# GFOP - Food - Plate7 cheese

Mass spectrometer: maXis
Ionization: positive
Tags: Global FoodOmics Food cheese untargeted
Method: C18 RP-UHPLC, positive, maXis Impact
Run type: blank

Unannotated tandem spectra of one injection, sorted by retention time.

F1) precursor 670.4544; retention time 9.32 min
ProductMz     Abund
  667.410         5
  670.456       100

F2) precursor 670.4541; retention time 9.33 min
ProductMz     Abund
  622.035         5
  670.453       100

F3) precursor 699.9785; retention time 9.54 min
ProductMz     Abund
  233.176         5
  698.467         6
  699.981       100

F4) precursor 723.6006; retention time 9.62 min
ProductMz     Abund
  723.602       100

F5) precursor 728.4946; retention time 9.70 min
ProductMz     Abund
  728.495       100

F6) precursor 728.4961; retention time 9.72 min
ProductMz     Abund
  725.620         4
  728.499       100

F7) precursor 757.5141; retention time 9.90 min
ProductMz     Abund
  184.075         4
  563.377         4
  617.560         3
  755.466         6
  757.520       100

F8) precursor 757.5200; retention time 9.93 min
ProductMz     Abund
  184.075         2
  284.813         2
  447.298         3
  563.375         4
  621.410         2
  755.452         4
  757.518       100

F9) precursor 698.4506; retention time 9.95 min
ProductMz     Abund
  384.321         8
  675.452         8
  675.958         5
  676.450         4
  698.453       100

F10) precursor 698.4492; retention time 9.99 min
ProductMz     Abund
  384.343         4
  675.448         4
  698.450       100

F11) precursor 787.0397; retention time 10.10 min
ProductMz     Abund
  175.129         3
  184.074         3
  284.814         5
  389.246         3
  447.293         3
  785.529         5
  787.042       100

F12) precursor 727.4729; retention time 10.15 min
ProductMz     Abund
   87.045         4
  475.288         4
  704.475         6
  704.976         4
  705.473         4
  725.487         4
  727.470       100

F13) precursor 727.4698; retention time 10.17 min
ProductMz     Abund
  704.484         4
  704.973         6
  727.473       100

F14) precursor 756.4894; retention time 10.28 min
ProductMz     Abund
   87.045         3
  184.074         2
  475.294         3
  733.493         6
  733.990         3
  756.491       100

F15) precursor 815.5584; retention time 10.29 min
ProductMz     Abund
  117.095         3
  184.074         5
  186.124         5
  815.560       100

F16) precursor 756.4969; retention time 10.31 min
ProductMz     Abund
  733.485         3
  756.493       100

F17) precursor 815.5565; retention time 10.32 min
ProductMz     Abund
  175.131         2
  184.077         3
  186.124         1
  337.105         2
  389.257         2
  506.334         2
  563.383         2
  621.414         2
  679.456         2
  680.455         2
  815.560       100

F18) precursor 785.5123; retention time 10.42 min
ProductMz     Abund
   99.079         4
  184.073         7
  200.122         4
  763.516         4
  785.515       100

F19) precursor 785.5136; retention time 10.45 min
ProductMz     Abund
  184.072         3
  284.814         3
  337.111         2
  359.207         3
  475.287         3
  591.375         3
  762.507         3
  763.006         3
  785.513       100

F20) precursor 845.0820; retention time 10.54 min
ProductMz     Abund
  157.105         1
  175.132         2
  389.254         2
  429.281         1
  447.296         2
  505.335         2
  563.372         2
  564.386         1
  621.424         2
  679.474         2
  737.489         1
  843.505         1
  843.575         7
  845.084       100

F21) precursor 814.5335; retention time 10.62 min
ProductMz     Abund
   87.044         2
  117.090         2
  200.124         2
  417.247         3
  475.292         4
  533.332         4
  591.368         2
  649.427         3
  707.455         3
  765.486         2
  791.530         4
  814.534       100

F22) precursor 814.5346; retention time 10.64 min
ProductMz     Abund
   99.082         2
  200.120         3
  359.206         2
  417.257         3
  475.286         5
  533.334         4
  591.364         2
  649.420         3
  707.446         2
  765.498         2
  791.522         3
  814.534       100

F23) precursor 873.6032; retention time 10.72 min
ProductMz     Abund
  190.900         3
  233.175         2
  447.298         4
  505.322         3
  563.378         2
  621.408         2
  679.466         4
  737.506         3
  871.147         2
  873.603       100

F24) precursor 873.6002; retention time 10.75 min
ProductMz     Abund
  117.092         3
  157.126         1
  175.135         2
  186.125         4
  313.203         2
  389.249         2
  447.295         3
  505.340         2
  563.374         1
  621.417         2
  679.469         2
  680.466         2
  737.501         3
  738.502         2
  853.584         2
  873.603       100

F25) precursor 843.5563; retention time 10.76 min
ProductMz     Abund
  175.132         2
  200.119         3
  417.246         2
  475.276         3
  533.335         5
  591.374         2
  649.409         2
  707.461         2
  765.496         2
  821.068         3
  823.551         2
  841.076         2
  841.569         2
  843.555       100

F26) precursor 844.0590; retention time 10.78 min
ProductMz     Abund
   87.045         2
  157.124         2
  200.115         3
  341.195         2
  417.243         4
  475.289         3
  476.289         2
  533.335         2
  591.372         4
  649.417         4
  707.465         2
  765.481         3
  821.067         2
  821.570         2
  823.529         2
  844.057       100

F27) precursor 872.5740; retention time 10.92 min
ProductMz     Abund
   87.047         2
  200.121         3
  417.252         2
  475.286         2
  533.336         3
  591.374         2
  649.408         3
  765.503         2
  870.109         2
  872.577       100

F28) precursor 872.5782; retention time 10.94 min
ProductMz     Abund
   87.046         2
   99.080         2
  200.122         3
  229.148         2
  417.246         2
  475.285         2
  476.292         1
  533.330         3
  591.366         2
  649.413         3
  650.415         2
  707.455         4
  765.509         2
  766.497         1
  823.538         2
  850.081         1
  870.102         2
  872.577       100

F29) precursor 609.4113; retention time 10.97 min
ProductMz     Abund
  313.196         4
  331.203         3
  389.254         3
  505.335         3
  506.356         3
  563.382         4
  607.409         7
  607.729        12
  609.411       100

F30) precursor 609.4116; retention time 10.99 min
ProductMz     Abund
  347.169         3
  389.247         3
  438.285         3
  447.286         3
  505.332         4
  563.384         4
  607.410         5
  607.740        12
  609.413       100

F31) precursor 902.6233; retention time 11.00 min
ProductMz     Abund
   99.082         2
  175.131         4
  186.122         2
  244.165         2
  447.279         2
  563.375         2
  621.412         2
  679.456         2
  737.490         2
  795.545         2
  854.593         2
  873.080         2
  900.136         2
  902.622       100

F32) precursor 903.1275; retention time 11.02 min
ProductMz     Abund
  117.088         2
  157.124         2
  389.252         3
  563.370         4
  564.368         2
  621.429         2
  679.460         3
  737.509         2
  795.548         3
  853.569         2
  901.589         6
  903.125       100

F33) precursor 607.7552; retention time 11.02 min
ProductMz     Abund
  310.311        80
  380.247        89
  389.244        59
  506.337        66
  563.379       100

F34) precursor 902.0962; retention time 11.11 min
ProductMz     Abund
   99.082         1
  115.077         1
  157.121         2
  200.118         2
  417.249         2
  475.282         2
  591.378         2
  649.408         2
  707.454         4
  765.490         2
  766.505         3
  823.544         1
  824.535         2
  881.580         1
  899.632         3
  902.097       100

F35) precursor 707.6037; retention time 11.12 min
ProductMz     Abund
  705.582        10
  705.797         5
  707.607       100

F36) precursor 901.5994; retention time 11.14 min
ProductMz     Abund
   87.045         3
  287.196         1
  417.237         3
  475.282         3
  533.329         3
  534.333         2
  591.360         3
  649.414         3
  707.457         2
  765.514         2
  823.544         3
  899.124         3
  901.595       100

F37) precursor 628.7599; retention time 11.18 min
ProductMz     Abund
  371.243         2
  389.244         2
  409.270         3
  447.288         5
  467.805         2
  626.758         2
  627.086         3
  628.758       100

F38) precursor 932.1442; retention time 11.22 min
ProductMz     Abund
  331.206         2
  737.507         2
  912.630         2
  930.620        21
  932.145       100

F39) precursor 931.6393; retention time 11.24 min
ProductMz     Abund
   99.077         3
  117.090         3
  389.253         2
  475.297         2
  505.338         2
  563.375         3
  621.416         4
  679.452         2
  707.459         2
  795.542         2
  929.158         2
  929.641         2
  931.642       100

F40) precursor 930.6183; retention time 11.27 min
ProductMz     Abund
   87.045         3
  157.121         2
  200.124         3
  261.176         2
  475.291         3
  505.347         3
  533.337         3
  591.366         3
  621.433         3
  649.404         2
  679.457         2
  707.452         4
  737.516         3
  765.490         4
  824.556         3
  928.642         3
  930.619       100

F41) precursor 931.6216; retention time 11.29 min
ProductMz     Abund
   87.044         2
   99.082         2
  157.123         2
  200.123         2
  475.288         5
  533.329         5
  591.370         4
  592.380         2
  621.423         2
  649.413         5
  707.449         3
  708.472         2
  765.492         4
  823.532         3
  907.617         2
  908.117         2
  928.118         3
  928.653         4
  929.648         2
  931.629       100

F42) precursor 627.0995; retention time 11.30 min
ProductMz     Abund
  505.323         9
  542.013        12
  613.076         9
  623.029        12
  624.030       100
  624.391        14
  625.025         9
  625.293        11
  625.388         9

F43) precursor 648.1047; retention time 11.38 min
ProductMz     Abund
  115.962         3
  337.105         4
  646.425         4
  648.105       100

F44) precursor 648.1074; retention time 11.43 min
ProductMz     Abund
  380.243         2
  389.256         2
  409.264         2
  447.297         1
  467.315         2
  496.330         1
  505.342         1
  525.351         1
  648.106       100

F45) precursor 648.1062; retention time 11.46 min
ProductMz     Abund
  157.100         1
  371.237         1
  389.258         2
  409.269         2
  438.297         2
  447.286         1
  448.294         1
  467.311         1
  475.297         1
  496.837         1
  505.338         3
  563.393         1
  621.415         2
  632.088         2
  632.430         2
  632.751         1
  646.422         1
  648.106       100

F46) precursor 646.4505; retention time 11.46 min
ProductMz     Abund
  117.089        82
  176.064        50
  389.259        72
  409.768        48
  447.296       100
  505.328        73
  563.379        76
  621.418        75
  632.086        49
  632.416        71
  632.749        51

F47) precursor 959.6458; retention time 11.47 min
ProductMz     Abund
  117.092         4
  157.126         3
  447.297         4
  475.288         4
  563.373         4
  591.367         4
  679.461         3
  765.509         3
  957.169         4
  957.652         5
  959.636       100

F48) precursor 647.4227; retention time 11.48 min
ProductMz     Abund
  313.201         5
  389.249         9
  409.269         6
  438.282         4
  447.291         8
  467.296         4
  496.331         6
  505.329         4
  533.327         4
  554.365         4
  554.872         3
  563.378         6
  621.418         3
  632.090         6
  632.425         7
  632.751         4
  633.087         4
  647.421       100

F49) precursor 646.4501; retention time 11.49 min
ProductMz     Abund
  284.182        54
  351.222        39
  389.253        39
  409.268        43
  417.243        35
  438.289        47
  447.295        53
  467.804        35
  475.285        88
  481.325        43
  603.406        44
  621.414       100
  632.089        65
  632.394        35

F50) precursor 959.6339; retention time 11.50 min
ProductMz     Abund
   87.044         3
  115.078         2
  206.140         4
  233.173         3
  417.249         2
  475.290         3
  533.337         3
  591.377         3
  592.372         3
  707.453         4
  823.549         2
  957.160         5
  957.645         5
  959.639       100

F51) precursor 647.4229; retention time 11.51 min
ProductMz     Abund
  176.068         4
  380.244         5
  394.248         4
  429.282         4
  447.292        11
  467.302         6
  505.336         8
  563.375         5
  621.417         6
  632.071         5
  632.413         4
  647.422       100

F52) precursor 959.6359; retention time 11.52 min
ProductMz     Abund
  157.119         3
  475.300         2
  533.338         2
  591.364         2
  649.423         3
  707.452         4
  765.510         3
  853.585         3
  881.561         2
  957.650         3
  959.638       100

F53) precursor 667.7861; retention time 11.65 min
ProductMz     Abund
  448.303         3
  651.427         5
  651.772         5
  652.100         4
  665.445         3
  665.790         3
  667.788       100

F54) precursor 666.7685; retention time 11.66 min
ProductMz     Abund
  409.270         5
  438.288         4
  651.435         9
  651.770         7
  652.106         6
  666.771       100

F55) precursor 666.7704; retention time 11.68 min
ProductMz     Abund
  157.123         3
  371.245         4
  409.266         3
  417.247         3
  467.319         4
  651.440         3
  651.769         4
  652.101         7
  653.446         3
  666.771       100

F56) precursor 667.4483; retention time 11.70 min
ProductMz     Abund
  175.134         1
  176.066         1
  429.279         1
  447.291         2
  467.312         2
  475.291         2
  496.329         3
  505.336         1
  510.833         1
  563.384         1
  621.422         2
  651.423         2
  651.766         3
  652.103         2
  665.443         1
  665.787         1
  667.449       100

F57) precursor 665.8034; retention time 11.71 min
ProductMz     Abund
   87.046        43
  136.060        46
  215.144        52
  313.196        49
  389.249        92
  409.765        51
  447.298        74
  467.815        47
  481.306        68
  496.831        70
  583.388        48
  621.417        80
  651.434        94
  651.770       100
  652.116        45
  663.475        43

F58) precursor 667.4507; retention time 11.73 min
ProductMz     Abund
  380.249         1
  389.251         1
  394.239         1
  409.264         2
  438.289         1
  438.795         1
  447.294         3
  452.284         1
  467.302         3
  505.335         1
  651.432         2
  667.451       100

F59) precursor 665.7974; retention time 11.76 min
ProductMz     Abund
  136.064        91
  371.239        47
  389.256        65
  409.256        56
  417.250        80
  438.285        93
  438.784        53
  447.295        87
  452.294        47
  467.302        55
  475.290        50
  481.805        54
  505.337       100
  621.406        58
  651.433        94
  652.106        49

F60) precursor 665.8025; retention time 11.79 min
ProductMz     Abund
   87.044        63
  117.092        49
  135.002        48
  380.240        45
  409.267        59
  409.765        42
  447.297        62
  495.267       100
  496.834        44
  505.351        49
  525.349        45
  533.333        42
  551.330        98
  552.333        55
  622.422        50
  651.432        78
  662.428        46

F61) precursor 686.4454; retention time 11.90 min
ProductMz     Abund
  670.766         2
  671.109         3
  683.425         3
  684.454         4
  686.450       100

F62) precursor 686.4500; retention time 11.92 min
ProductMz     Abund
  176.064         2
  423.264         3
  533.330         3
  591.382         3
  670.785         5
  671.114         7
  671.451         3
  683.433         2
  684.458         3
  686.449       100

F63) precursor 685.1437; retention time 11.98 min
ProductMz     Abund
  394.250        59
  447.294        54
  559.516       100
  649.409        44
  671.122        94
  671.446        69
  671.789        45
  683.433        72
